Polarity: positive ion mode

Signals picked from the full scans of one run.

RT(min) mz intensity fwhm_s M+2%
0.64 158.965 5.4e1 9 -
0.70 111.011 2.9e2 4 -
0.70 182.966 2.8e2 4 -
0.70 129.041 2.4e2 4 -
0.70 638.890 1.6e2 3 -
0.70 641.882 1.4e2 3 -
0.70 382.936 1.4e2 3 -
0.70 642.882 1.2e2 4 -
0.70 639.892 1.2e2 3 -
0.70 671.841 1.1e2 4 -
0.70 672.838 1.1e2 3 -
0.70 170.071 1.0e2 3 -
0.70 112.972 9.4e1 4 -
0.70 202.977 7.8e1 4 -
0.70 415.884 7.5e1 4 -
0.70 414.891 7.5e1 4 -
0.70 444.839 7.3e1 3 -
0.70 201.978 6.5e1 3 -
0.70 270.949 5.9e1 3 -
0.70 296.947 5.6e1 4 -
0.70 300.910 5.6e1 3 -
0.70 441.885 5.4e1 3 -
0.71 110.002 7.7e2 3 -
0.71 223.992 3.7e2 3 -
0.71 112.008 2.8e2 4 -
0.71 254.947 2.6e2 4 -
0.71 213.919 2.4e2 4 -
0.71 669.840 1.6e2 3 -
0.71 413.890 1.6e2 3 -
0.71 225.992 1.4e2 3 -
0.71 243.022 1.4e2 3 -
0.71 184.965 1.1e2 4 -
0.71 384.935 1.0e2 3 -
0.71 299.907 1.0e2 3 -
0.71 383.934 8.7e1 3 -
0.71 244.021 6.4e1 3 -
0.71 524.912 5.7e1 3 -
0.71 273.979 5.7e1 2 -
0.71 256.947 5.4e1 3 -
0.71 412.927 5.3e1 4 -
0.72 140.964 3.1e2 5 -
0.72 200.979 2.0e2 4 -
0.72 128.022 1.5e2 4 -
0.72 224.996 1.3e2 4 -
0.72 151.040 1.2e2 4 -
0.72 114.991 1.1e2 4 -
0.72 127.027 6.3e1 4 -
0.72 700.802 5.9e1 3 -
0.75 320.872 4.5e2 2 -
0.77 948.581 1.2e2 3 -
0.77 612.727 1.0e2 3 -
0.77 762.669 8.9e1 3 -
0.77 426.828 8.6e1 3 -
0.77 764.670 5.3e1 3 -
0.78 526.762 5.0e2 3 -
0.78 610.725 1.9e2 3 -
0.78 190.916 1.6e2 3 -
0.78 778.646 1.6e2 2 -
0.78 946.578 1.3e2 3 -
0.78 510.788 1.3e2 3 -
0.78 846.640 9.5e1 3 -
0.78 1198.455 8.7e1 3 -
0.78 678.709 8.7e1 3 -
0.78 930.598 6.9e1 3 -
0.78 997.558 5.8e1 3 -
0.78 360.836 5.4e1 3 -
0.79 206.883 1.6e3 2 -
0.79 542.733 1.4e3 3 -
0.79 458.773 1.0e3 3 -
0.79 292.852 1.0e3 3 -
0.79 122.925 1.0e3 4 -
0.79 544.733 7.4e2 3 -
0.79 460.773 5.0e2 3 -
0.79 442.802 4.1e2 3 -
0.79 274.879 3.8e2 3 -
0.79 528.763 2.8e2 4 -
0.79 374.815 2.2e2 3 -
0.79 694.686 1.8e2 3 -
0.79 444.802 1.7e2 3 -
0.79 862.609 1.6e2 3 -
0.79 291.858 1.5e2 3 -
0.79 864.607 1.3e2 3 -
0.79 358.839 1.3e2 2 -
0.79 1032.529 1.3e2 3 -
0.79 780.648 1.2e2 4 -
0.79 1114.495 1.1e2 2 -
0.79 1034.537 8.8e1 3 -
0.79 376.812 8.0e1 3 -
0.79 1216.428 6.1e1 2 -
0.79 1366.397 5.8e1 2 -
0.79 1167.463 5.7e1 2 -
0.79 866.606 5.3e1 3 -
0.80 208.888 5.8e2 3 -
0.80 626.702 2.4e2 4 -
0.80 124.926 2.1e2 3 -
0.80 1214.435 6.5e1 3 -
0.80 1000.543 6.3e1 2 -
0.80 1123.498 6.1e1 3 -
0.81 212.852 2.8e2 3 -
0.82 104.103 6.4e2 3 -
